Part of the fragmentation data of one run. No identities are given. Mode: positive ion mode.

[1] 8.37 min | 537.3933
85.073 : 7
104.077 : 6
173.115 : 6
184.959 : 12
206.022 : 7
282.267 : 25
283.254 : 9
296.285 : 7
299.297 : 7
311.280 : 8
383.005 : 12
434.226 : 6
469.047 : 6
470.048 : 6
499.271 : 8
537.394 : 100

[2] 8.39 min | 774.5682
101.045 : 4
111.064 : 4
365.097 : 6
436.316 : 4
437.195 : 5
447.064 : 6
489.073 : 10
537.397 : 11
575.508 : 5
687.497 : 92
688.502 : 46
689.497 : 14
689.568 : 5
690.509 : 5
700.523 : 10
701.538 : 4
703.549 : 4
739.450 : 10
740.442 : 5
771.479 : 12
772.491 : 8
774.566 : 100

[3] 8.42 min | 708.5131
208.100 : 9
236.134 : 8
365.098 : 8
439.200 : 13
446.342 : 9
447.346 : 4
472.357 : 4
474.374 : 11
495.263 : 65
496.267 : 29
551.327 : 100
552.331 : 40
553.329 : 6
597.488 : 11
607.391 : 85
608.395 : 39
609.401 : 8
663.457 : 64
664.459 : 30
665.466 : 8
674.613 : 5
705.500 : 5

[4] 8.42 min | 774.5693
101.046 : 4
365.096 : 5
436.318 : 5
489.078 : 10
490.083 : 4
505.051 : 4
511.057 : 4
531.097 : 9
537.391 : 4
686.434 : 4
687.497 : 100
688.501 : 35
689.503 : 19
690.512 : 5
700.526 : 10
701.529 : 4
715.526 : 4
739.432 : 7
771.489 : 17
771.654 : 5
772.496 : 4
774.567 : 89

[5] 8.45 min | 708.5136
172.077 : 5
365.100 : 7
439.196 : 10
446.337 : 5
470.342 : 4
472.356 : 4
474.375 : 10
475.381 : 5
495.262 : 79
496.269 : 22
497.271 : 8
551.326 : 93
552.329 : 37
553.333 : 7
597.489 : 9
607.389 : 100
608.393 : 44
609.398 : 7
663.455 : 82
664.459 : 29
665.453 : 10
708.518 : 4

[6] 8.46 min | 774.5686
111.064 : 4
115.063 : 4
117.077 : 4
365.097 : 5
436.324 : 4
469.046 : 3
489.068 : 5
511.073 : 7
537.391 : 4
687.406 : 4
687.499 : 100
688.500 : 42
689.501 : 23
700.529 : 10
701.559 : 5
711.628 : 4
715.498 : 5
739.426 : 7
771.487 : 15
771.676 : 4
772.473 : 4
774.566 : 76

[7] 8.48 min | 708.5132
236.134 : 3
365.102 : 4
439.201 : 14
440.202 : 3
446.340 : 5
472.354 : 3
474.376 : 5
495.262 : 80
496.265 : 23
497.266 : 4
551.327 : 98
552.331 : 39
553.335 : 8
597.484 : 5
607.391 : 100
608.394 : 42
609.396 : 9
663.452 : 69
664.455 : 37
665.460 : 10
674.613 : 3
708.519 : 4

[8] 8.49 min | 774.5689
104.078 : 5
109.048 : 7
110.045 : 8
111.065 : 10
265.066 : 4
383.011 : 4
489.075 : 11
511.053 : 6
537.400 : 4
663.449 : 5
685.515 : 4
687.496 : 100
688.505 : 54
689.498 : 31
690.511 : 9
700.521 : 7
701.532 : 6
739.430 : 12
771.483 : 15
771.637 : 4
772.506 : 5
774.569 : 95

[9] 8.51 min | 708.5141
439.197 : 15
440.202 : 5
474.380 : 3
495.262 : 94
496.268 : 26
497.269 : 5
551.327 : 100
552.330 : 36
553.331 : 7
607.391 : 100
608.395 : 42
609.399 : 10
663.454 : 72
664.458 : 39
665.461 : 12

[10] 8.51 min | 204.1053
69.037 : 20
84.051 : 5
84.997 : 9
98.069 : 46
99.072 : 6
102.027 : 8
116.043 : 10
121.052 : 6
133.950 : 5
144.076 : 8
147.046 : 6
149.034 : 5
158.097 : 100
159.099 : 11

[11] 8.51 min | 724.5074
495.263 : 10
496.263 : 4
551.327 : 12
552.330 : 4
607.391 : 14
608.395 : 5
663.454 : 10
664.458 : 5
685.437 : 100
686.439 : 42
687.444 : 7
722.596 : 6

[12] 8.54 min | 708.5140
236.133 : 3
365.096 : 3
439.199 : 17
440.198 : 5
446.341 : 5
470.347 : 4
471.344 : 3
472.361 : 4
474.374 : 8
495.264 : 87
496.268 : 23
551.327 : 90
552.330 : 40
553.336 : 7
597.479 : 7
607.391 : 100
608.392 : 40
609.396 : 8
663.453 : 66
664.454 : 39
665.465 : 7
674.607 : 4

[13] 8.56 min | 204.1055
85.000 : 10
88.008 : 6
98.068 : 58
99.072 : 8
142.064 : 5
156.154 : 5
158.096 : 100
161.074 : 5
188.023 : 6

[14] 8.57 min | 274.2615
87.038 : 4
88.048 : 6
102.062 : 4
105.044 : 5
106.060 : 8
148.063 : 4
191.070 : 4
204.046 : 4
230.125 : 9
254.233 : 14
256.250 : 19
272.129 : 6
274.261 : 100

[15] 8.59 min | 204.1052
84.049 : 7
84.999 : 13
86.070 : 6
88.011 : 9
98.069 : 50
102.027 : 7
107.035 : 5
116.042 : 5
156.155 : 5
158.096 : 100
163.011 : 7
163.076 : 4
188.021 : 14
202.160 : 6

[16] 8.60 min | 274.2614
88.045 : 8
106.058 : 6
117.046 : 4
184.958 : 5
191.065 : 4
230.122 : 7
254.237 : 3
256.250 : 15
272.126 : 5
274.260 : 100

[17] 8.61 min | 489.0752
132.078 : 3
148.957 : 3
184.962 : 10
248.073 : 5
323.044 : 3
324.048 : 5
325.057 : 3
365.092 : 8
431.350 : 3
447.063 : 40
448.062 : 9
487.354 : 19
487.411 : 3
489.075 : 100

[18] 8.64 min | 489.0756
164.908 : 4
176.008 : 4
184.961 : 8
200.956 : 6
210.100 : 4
265.067 : 5
323.048 : 4
324.046 : 12
447.061 : 38
448.069 : 10
449.077 : 4
487.359 : 16
489.075 : 100

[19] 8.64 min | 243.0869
82.982 : 5
125.070 : 3
131.061 : 8
159.063 : 11
169.078 : 5
172.068 : 4
179.065 : 10
183.062 : 11
187.056 : 100
188.060 : 7
197.078 : 5
200.057 : 4
213.075 : 8
214.045 : 6
215.052 : 18
215.091 : 47
216.094 : 9
225.075 : 34
227.054 : 13
228.061 : 48
229.064 : 4
243.086 : 76

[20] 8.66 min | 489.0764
133.994 : 4
181.063 : 3
184.960 : 7
192.008 : 4
192.989 : 5
200.957 : 6
218.068 : 4
265.069 : 4
323.037 : 4
325.056 : 7
338.015 : 3
365.089 : 4
391.271 : 4
447.065 : 41
448.067 : 15
449.076 : 6
486.357 : 5
487.319 : 7
487.362 : 20
489.076 : 100

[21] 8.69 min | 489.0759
138.041 : 4
176.011 : 8
184.960 : 8
200.955 : 7
210.032 : 4
324.042 : 4
325.051 : 5
365.091 : 4
404.044 : 4
447.064 : 48
448.063 : 12
486.252 : 4
486.345 : 4
487.364 : 23
489.076 : 100

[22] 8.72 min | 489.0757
137.071 : 4
176.041 : 3
184.962 : 5
200.958 : 6
206.027 : 4
225.088 : 5
246.227 : 3
248.071 : 4
324.045 : 4
325.047 : 6
365.106 : 4
425.026 : 5
447.062 : 46
448.070 : 17
449.060 : 4
487.355 : 26
489.074 : 100

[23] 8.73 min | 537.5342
281.282 : 16
282.266 : 100
283.270 : 18
284.271 : 2
299.294 : 20
300.296 : 4
537.533 : 2

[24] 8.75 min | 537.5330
281.282 : 23
282.267 : 100
283.270 : 19
299.294 : 23
300.295 : 3
469.048 : 3
537.531 : 2

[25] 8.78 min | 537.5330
176.003 : 2
184.961 : 3
192.986 : 2
193.026 : 2
218.060 : 2
256.249 : 5
281.283 : 32
282.267 : 100
283.272 : 18
284.283 : 5
299.294 : 26
300.298 : 5
305.084 : 3
310.300 : 3
365.104 : 2
383.008 : 3
426.035 : 2
469.043 : 3
470.051 : 3
479.295 : 3
535.246 : 4
537.535 : 3

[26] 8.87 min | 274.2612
88.046 : 9
106.059 : 9
117.043 : 4
179.062 : 4
230.128 : 5
254.235 : 4
256.249 : 15
274.262 : 100

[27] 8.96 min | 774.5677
142.100 : 4
184.959 : 4
200.957 : 8
365.097 : 9
436.314 : 5
489.076 : 11
531.087 : 4
687.497 : 100
688.501 : 57
689.498 : 17
690.506 : 7
700.528 : 12
701.530 : 5
706.633 : 99
707.636 : 43
708.637 : 8
715.559 : 3
739.417 : 10
771.491 : 11
772.493 : 7
772.577 : 4
774.564 : 95

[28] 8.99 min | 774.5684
365.096 : 6
436.314 : 5
489.076 : 11
511.052 : 6
531.089 : 4
537.391 : 5
687.497 : 100
688.502 : 50
689.503 : 16
690.504 : 4
700.528 : 11
701.524 : 4
701.562 : 6
706.634 : 81
707.637 : 38
708.638 : 9
728.612 : 6
739.433 : 11
771.484 : 20
772.463 : 4
772.501 : 6
774.570 : 94

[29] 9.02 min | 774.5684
223.081 : 4
365.096 : 4
436.307 : 4
489.078 : 7
531.081 : 7
687.498 : 100
688.503 : 48
689.502 : 17
691.503 : 4
700.531 : 14
701.535 : 8
706.634 : 60
707.636 : 51
708.652 : 8
739.431 : 13
740.434 : 5
771.491 : 18
771.634 : 9
771.697 : 6
772.392 : 4
772.501 : 6
774.567 : 96

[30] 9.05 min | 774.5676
184.958 : 5
469.035 : 6
471.062 : 4
489.084 : 8
687.497 : 100
688.431 : 4
688.502 : 50
689.500 : 19
690.505 : 9
700.526 : 12
701.543 : 6
702.527 : 4
706.633 : 29
707.639 : 20
708.639 : 4
739.429 : 17
740.448 : 6
771.494 : 17
771.619 : 4
771.672 : 5
772.491 : 13
774.562 : 77

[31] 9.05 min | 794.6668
474.378 : 11
475.377 : 6
498.377 : 6
736.612 : 100
737.616 : 49
738.615 : 15

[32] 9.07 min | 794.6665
236.133 : 3
456.366 : 2
474.373 : 10
475.380 : 4
480.363 : 3
498.373 : 4
499.375 : 2
736.611 : 100
737.613 : 48
738.621 : 12

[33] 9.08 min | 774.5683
123.017 : 6
208.112 : 4
234.052 : 4
365.102 : 7
437.195 : 5
469.040 : 4
489.081 : 5
687.496 : 100
688.497 : 43
689.503 : 24
690.506 : 7
700.525 : 11
701.530 : 7
706.630 : 14
707.635 : 13
739.417 : 13
740.437 : 8
741.429 : 4
771.490 : 14
771.625 : 8
772.492 : 11
774.567 : 74

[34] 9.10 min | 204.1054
69.037 : 8
70.035 : 9
84.051 : 4
84.998 : 11
88.010 : 11
90.027 : 4
98.068 : 58
102.029 : 12
116.046 : 6
123.052 : 4
144.082 : 10
155.038 : 4
158.095 : 100
159.074 : 4
159.102 : 4
161.062 : 5
164.013 : 5
188.018 : 5
188.126 : 5

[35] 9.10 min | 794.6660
474.375 : 11
475.383 : 4
480.368 : 3
498.379 : 5
499.380 : 3
736.612 : 100
737.616 : 55
738.616 : 11
739.621 : 4

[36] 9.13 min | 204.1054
69.038 : 6
84.050 : 3
84.999 : 5
88.012 : 4
90.026 : 4
98.069 : 34
102.029 : 10
107.024 : 3
124.061 : 4
144.083 : 5
146.069 : 4
148.057 : 5
156.152 : 5
158.096 : 100
159.097 : 7
163.012 : 5
164.017 : 3
170.064 : 8
188.019 : 4

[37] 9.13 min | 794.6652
236.134 : 3
474.374 : 15
475.379 : 5
498.374 : 6
599.495 : 2
736.611 : 100
737.615 : 60
738.618 : 14
739.619 : 3
763.431 : 3

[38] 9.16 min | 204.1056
68.018 : 4
84.051 : 6
84.998 : 4
88.009 : 10
90.026 : 5
94.039 : 4
98.070 : 25
102.028 : 10
116.043 : 6
147.066 : 5
158.097 : 100
160.064 : 4
163.011 : 7
169.060 : 4
170.061 : 5

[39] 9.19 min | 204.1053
69.037 : 5
86.066 : 6
88.010 : 5
98.069 : 32
102.029 : 6
115.031 : 7
116.027 : 5
116.081 : 7
123.019 : 5
143.048 : 7
146.073 : 4
148.066 : 5
158.095 : 100
159.101 : 11
163.012 : 8
176.123 : 7
188.025 : 6
204.109 : 6

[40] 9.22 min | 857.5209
264.996 : 3
283.006 : 100
284.009 : 8
575.503 : 18
576.508 : 8
577.509 : 3
597.485 : 6
857.519 : 23

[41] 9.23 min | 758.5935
184.054 : 6
263.224 : 4
319.249 : 2
337.267 : 3
350.261 : 2
391.275 : 3
393.291 : 3
415.279 : 4
575.503 : 45
576.506 : 17
577.511 : 3
599.501 : 12
600.507 : 5
671.523 : 100
672.527 : 46
673.530 : 11
684.556 : 17
685.559 : 8
758.594 : 62

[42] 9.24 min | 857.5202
283.007 : 100
284.010 : 8
575.504 : 17
576.507 : 9
597.487 : 5
598.489 : 3
736.617 : 2
857.519 : 22

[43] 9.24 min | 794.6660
236.136 : 2
474.375 : 15
475.380 : 3
498.377 : 6
736.611 : 100
737.615 : 50
738.618 : 12

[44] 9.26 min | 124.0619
78.005 : 10
80.019 : 10
83.031 : 28
107.035 : 12
122.071 : 12
124.062 : 100

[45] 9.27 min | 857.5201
283.007 : 100
284.010 : 7
575.504 : 15
576.506 : 6
577.508 : 2
597.484 : 5
736.610 : 3
857.519 : 22

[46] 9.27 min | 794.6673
158.941 : 2
236.132 : 3
456.371 : 2
474.376 : 12
475.379 : 5
498.376 : 4
499.386 : 3
736.611 : 100
737.616 : 50
738.621 : 12
739.617 : 2
763.431 : 3

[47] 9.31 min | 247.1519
83.031 : 4
107.034 : 9
118.062 : 2
124.062 : 100
125.064 : 9
148.064 : 29
165.093 : 10
166.093 : 2

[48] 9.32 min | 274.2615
70.034 : 3
88.049 : 10
102.064 : 9
105.044 : 5
106.059 : 8
135.942 : 4
212.211 : 3
230.230 : 10
254.233 : 6
256.248 : 18
274.260 : 100

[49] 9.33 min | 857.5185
95.056 : 2
184.054 : 5
203.035 : 2
283.007 : 100
284.011 : 8
575.501 : 21
576.503 : 9
577.510 : 5
597.477 : 6
598.480 : 2
615.493 : 2
857.519 : 18

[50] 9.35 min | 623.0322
269.922 : 4
331.946 : 9
351.951 : 8
393.963 : 17
413.971 : 7
415.965 : 9
455.982 : 14
457.978 : 4
475.989 : 13
477.984 : 30
478.983 : 6
540.003 : 90
541.007 : 10
558.015 : 29
623.032 : 100

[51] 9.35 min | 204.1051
70.034 : 6
72.048 : 4
73.921 : 5
84.051 : 14
91.935 : 5
93.932 : 4
98.068 : 36
102.027 : 8
116.043 : 7
116.947 : 5
118.951 : 12
127.953 : 5
133.949 : 27
134.956 : 11
135.952 : 13
136.964 : 9
143.948 : 18
144.078 : 4
145.941 : 10
147.949 : 5
158.096 : 100
163.953 : 5

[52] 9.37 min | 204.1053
69.038 : 6
73.923 : 7
75.918 : 12
98.069 : 41
102.028 : 11
115.940 : 12
116.948 : 17
117.933 : 6
118.949 : 7
126.945 : 10
127.949 : 7
133.952 : 40
135.950 : 12
136.958 : 12
138.956 : 8
143.947 : 23
144.080 : 6
145.947 : 7
148.065 : 7
151.961 : 8
156.151 : 6
158.096 : 100

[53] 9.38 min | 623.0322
289.931 : 6
331.944 : 9
351.951 : 5
352.935 : 4
393.963 : 15
395.962 : 5
413.971 : 11
415.965 : 14
455.981 : 14
457.981 : 7
475.988 : 21
477.984 : 41
540.004 : 91
541.008 : 9
558.014 : 34
559.014 : 4
623.033 : 100

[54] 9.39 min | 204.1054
69.038 : 4
70.032 : 4
73.922 : 7
75.915 : 4
84.051 : 5
88.010 : 5
90.025 : 6
98.069 : 43
102.027 : 13
115.938 : 5
116.946 : 7
117.953 : 6
118.949 : 7
120.944 : 4
126.945 : 6
133.952 : 13
134.947 : 4
135.949 : 9
136.961 : 5
143.945 : 7
145.948 : 4
158.095 : 100

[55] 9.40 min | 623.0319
269.926 : 4
289.932 : 6
291.925 : 4
329.951 : 5
331.946 : 11
351.953 : 7
354.930 : 5
393.964 : 19
413.970 : 11
415.968 : 10
455.983 : 18
457.982 : 5
475.989 : 18
477.985 : 34
478.981 : 5
540.005 : 97
541.005 : 11
558.014 : 33
623.032 : 100

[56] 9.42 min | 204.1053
69.038 : 6
84.930 : 7
88.010 : 7
90.026 : 3
98.069 : 69
98.955 : 5
99.073 : 4
102.028 : 18
116.044 : 5
116.936 : 5
119.039 : 4
122.047 : 3
129.994 : 4
132.946 : 8
133.949 : 10
135.950 : 10
137.947 : 3
143.948 : 8
145.947 : 5
156.152 : 3
158.096 : 100
159.100 : 8

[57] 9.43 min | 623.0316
125.966 : 4
289.929 : 6
331.942 : 8
351.951 : 7
393.964 : 21
413.969 : 10
415.965 : 14
455.981 : 16
457.975 : 5
475.990 : 19
477.984 : 32
540.004 : 85
541.004 : 7
558.014 : 27
623.032 : 100

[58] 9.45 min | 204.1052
67.024 : 3
69.037 : 4
70.034 : 4
71.922 : 3
84.930 : 15
86.067 : 5
88.010 : 4
90.023 : 3
98.068 : 55
102.028 : 3
110.033 : 2
114.934 : 4
116.045 : 4
116.947 : 4
118.919 : 4
123.979 : 3
132.945 : 11
139.954 : 3
150.957 : 3
156.157 : 2
158.096 : 100
159.101 : 7

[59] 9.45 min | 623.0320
289.930 : 6
290.912 : 4
331.945 : 8
351.952 : 7
393.963 : 24
413.971 : 12
415.965 : 13
455.982 : 14
457.973 : 5
475.987 : 18
477.985 : 31
540.003 : 94
541.006 : 9
558.015 : 33
623.031 : 100

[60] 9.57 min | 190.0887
70.926 : 5
72.908 : 18
82.034 : 13
84.051 : 100
85.055 : 5
87.051 : 9
91.027 : 7
97.941 : 7
98.029 : 6
98.931 : 6
98.946 : 6
113.937 : 8
116.938 : 14
128.043 : 6
131.944 : 5
132.938 : 5
134.948 : 7
144.080 : 71
145.086 : 6
146.950 : 7
147.095 : 5
164.967 : 7

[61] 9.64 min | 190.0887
70.927 : 9
72.905 : 12
84.051 : 100
98.925 : 10
100.919 : 5
103.028 : 17
105.043 : 14
113.939 : 5
116.938 : 11
121.940 : 7
130.058 : 7
130.934 : 5
132.937 : 5
134.951 : 7
142.137 : 5
143.045 : 7
144.079 : 80
147.007 : 5
150.949 : 6
152.994 : 6
164.964 : 14
178.897 : 5

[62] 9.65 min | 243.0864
115.954 : 8
116.950 : 6
131.949 : 7
132.941 : 8
153.047 : 5
159.060 : 18
169.081 : 6
179.065 : 8
187.057 : 100
188.058 : 5
197.077 : 8
213.073 : 7
214.045 : 11
215.052 : 15
215.089 : 49
216.093 : 5
225.076 : 26
226.078 : 7
227.055 : 8
228.063 : 44
229.066 : 5
243.086 : 73

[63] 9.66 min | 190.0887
72.052 : 6
72.906 : 18
77.008 : 6
84.051 : 89
85.050 : 5
86.924 : 9
90.918 : 9
100.920 : 6
102.920 : 7
103.027 : 11
105.045 : 8
108.004 : 5
116.939 : 13
120.056 : 6
128.044 : 7
132.058 : 6
132.934 : 5
134.949 : 6
144.079 : 100
145.082 : 5
162.948 : 9
164.965 : 13

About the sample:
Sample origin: Boletopsis grisea group
MS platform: impact HD
Study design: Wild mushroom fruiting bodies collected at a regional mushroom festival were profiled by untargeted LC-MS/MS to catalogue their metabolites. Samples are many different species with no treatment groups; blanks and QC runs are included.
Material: mushroom fruiting body tissue
Extract: methanol
Setting: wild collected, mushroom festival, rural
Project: Mount Pisgah Mushrooms 2019 Samples
Tags: Mushrooms, Mount Pisgah
MassIVE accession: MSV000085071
